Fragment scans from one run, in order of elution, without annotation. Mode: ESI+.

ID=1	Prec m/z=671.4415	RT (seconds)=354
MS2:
671.449 (100)
669.439 (13)
669.401 (13)
668.378 (9)
655.414 (7)
570.347 (9)
501.288 (7)
485.339 (8)
465.296 (8)
269.150 (9)
267.190 (10)
265.141 (7)
259.148 (7)
237.111 (8)
231.136 (8)
231.106 (8)
227.130 (12)
225.106 (7)
209.119 (11)
189.114 (13)
177.125 (8)
161.100 (9)
141.093 (9)
127.046 (8)
125.097 (14)
115.080 (7)
97.065 (7)
97.026 (8)

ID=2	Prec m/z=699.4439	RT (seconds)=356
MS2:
699.445 (100)
697.428 (11)
697.379 (10)
697.305 (4)
645.406 (4)
605.422 (9)
601.335 (4)
583.315 (4)
579.363 (4)
451.287 (3)
431.246 (4)
373.231 (5)
347.179 (4)
335.221 (4)
323.160 (3)
314.198 (4)
293.212 (4)
277.163 (3)
275.189 (4)
249.154 (4)
239.144 (3)
229.124 (3)
227.126 (7)
193.085 (3)
187.070 (3)
177.112 (3)
137.138 (3)
125.100 (3)

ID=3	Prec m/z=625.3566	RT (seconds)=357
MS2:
625.354 (50)
623.416 (10)
623.368 (8)
623.038 (22)
622.029 (100)
558.023 (6)
540.000 (16)
479.010 (5)
477.994 (6)
475.997 (4)
465.252 (8)
455.991 (5)
437.251 (10)
414.952 (4)
413.972 (7)
409.221 (6)
395.938 (5)
394.981 (4)
374.895 (4)
351.972 (5)
335.250 (4)
331.949 (5)
325.232 (7)
291.941 (5)
227.127 (6)
199.111 (5)
193.126 (8)
107.087 (9)

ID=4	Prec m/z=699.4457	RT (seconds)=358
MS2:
699.443 (100)
697.432 (10)
697.391 (8)
681.435 (6)
678.389 (3)
606.425 (4)
605.419 (7)
511.332 (7)
509.324 (4)
493.330 (3)
480.246 (3)
453.332 (5)
451.325 (3)
367.196 (3)
365.264 (3)
345.213 (4)
315.210 (3)
271.134 (4)
237.225 (3)
227.126 (8)
215.103 (3)
211.094 (3)
207.138 (4)
184.076 (3)
156.097 (3)
123.077 (3)
95.085 (3)
89.060 (3)

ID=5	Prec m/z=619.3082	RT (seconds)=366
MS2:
619.310 (100)
617.382 (7)
617.332 (10)
558.017 (18)
540.006 (65)
530.827 (9)
477.990 (21)
455.981 (9)
444.745 (7)
433.337 (7)
415.973 (9)
415.229 (8)
331.962 (10)
321.237 (7)
290.924 (7)
255.215 (7)
227.131 (9)
221.111 (7)
209.079 (7)
203.107 (7)
173.114 (7)
167.109 (13)
165.092 (8)
161.098 (8)
154.109 (7)
151.074 (7)
125.096 (17)
87.048 (9)

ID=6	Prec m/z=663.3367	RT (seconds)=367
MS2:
663.333 (100)
661.385 (10)
637.365 (8)
584.354 (10)
543.391 (14)
456.349 (8)
455.356 (9)
449.254 (9)
333.198 (8)
319.188 (11)
291.157 (8)
283.258 (8)
273.161 (7)
247.164 (8)
243.117 (9)
231.206 (7)
227.200 (13)
227.126 (21)
205.125 (11)
184.074 (18)
169.124 (8)
163.113 (10)
159.117 (12)
154.097 (7)
151.078 (9)
149.094 (11)
109.102 (19)
93.074 (7)

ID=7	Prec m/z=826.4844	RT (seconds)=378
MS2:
824.494 (13)
824.434 (7)
823.482 (9)
758.936 (6)
637.397 (7)
485.374 (6)
484.367 (22)
483.368 (37)
323.217 (7)
314.276 (26)
313.274 (86)
275.198 (6)
265.146 (7)
261.192 (7)
247.098 (8)
246.138 (12)
245.178 (9)
245.138 (86)
239.236 (8)
239.127 (9)
228.130 (23)
227.129 (100)
190.124 (7)
189.112 (22)
184.074 (7)
171.096 (10)
101.097 (7)
89.049 (7)

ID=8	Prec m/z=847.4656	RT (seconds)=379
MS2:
847.465 (100)
845.483 (7)
844.462 (4)
795.514 (4)
767.612 (4)
751.470 (4)
734.352 (4)
721.441 (5)
690.426 (4)
649.265 (4)
592.237 (6)
591.219 (14)
438.242 (4)
432.710 (4)
381.264 (4)
349.163 (4)
313.277 (4)
247.132 (4)
246.140 (4)
242.288 (4)
235.135 (4)
228.125 (4)
227.124 (5)
190.113 (7)
189.106 (7)
164.067 (4)
127.075 (4)
123.080 (4)

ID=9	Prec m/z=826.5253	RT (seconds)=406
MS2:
824.987 (5)
824.747 (8)
824.549 (5)
824.476 (9)
823.469 (4)
484.301 (4)
469.298 (4)
377.215 (9)
367.261 (4)
311.303 (6)
284.266 (26)
283.264 (100)
283.175 (6)
265.159 (4)
245.137 (5)
237.225 (6)
221.136 (6)
177.114 (11)
175.102 (5)
168.104 (4)
133.087 (22)
133.069 (5)
117.098 (4)
113.059 (4)
107.084 (5)
102.068 (5)
89.060 (11)
87.047 (4)

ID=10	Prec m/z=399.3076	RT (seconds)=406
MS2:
399.308 (100)
341.199 (3)
340.260 (3)
339.269 (4)
313.183 (5)
311.314 (4)
310.322 (3)
296.300 (4)
279.128 (5)
272.076 (4)
201.128 (5)
189.088 (4)
175.109 (5)
161.136 (4)
134.105 (4)
129.023 (4)
125.097 (4)
119.088 (5)
107.092 (5)

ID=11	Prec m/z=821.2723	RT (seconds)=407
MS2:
819.538 (5)
819.445 (4)
817.470 (4)
664.604 (3)
582.351 (3)
577.392 (3)
569.308 (3)
421.238 (3)
377.215 (4)
375.202 (3)
329.232 (5)
284.266 (21)
283.262 (100)
283.175 (6)
283.021 (3)
270.313 (3)
256.235 (3)
255.233 (16)
232.129 (6)
221.137 (6)
177.112 (14)
146.093 (4)
135.115 (4)
133.086 (25)
131.067 (5)
117.089 (4)
89.061 (7)
87.046 (4)

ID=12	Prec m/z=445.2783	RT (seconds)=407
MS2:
445.273 (5)
443.335 (100)
443.271 (3)
384.043 (3)
331.150 (4)
315.184 (3)
302.173 (3)
267.171 (3)
267.048 (4)
256.241 (3)
255.233 (12)
240.189 (5)
174.114 (4)
163.115 (3)
161.099 (4)
159.122 (4)
125.064 (4)
121.103 (8)
121.069 (3)
109.099 (4)
99.044 (4)
97.068 (4)
96.090 (4)
91.056 (4)

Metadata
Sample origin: Homo sapiens
Mass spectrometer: maXis
Preparation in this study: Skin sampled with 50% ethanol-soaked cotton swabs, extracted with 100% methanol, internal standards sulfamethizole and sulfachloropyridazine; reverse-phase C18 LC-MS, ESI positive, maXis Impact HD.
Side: Left
Time: clinic visit
Treatment: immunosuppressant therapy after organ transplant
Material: face skin swab
Extract: methanol 100%
Clinical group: transplant recipients, chronic illness
Method: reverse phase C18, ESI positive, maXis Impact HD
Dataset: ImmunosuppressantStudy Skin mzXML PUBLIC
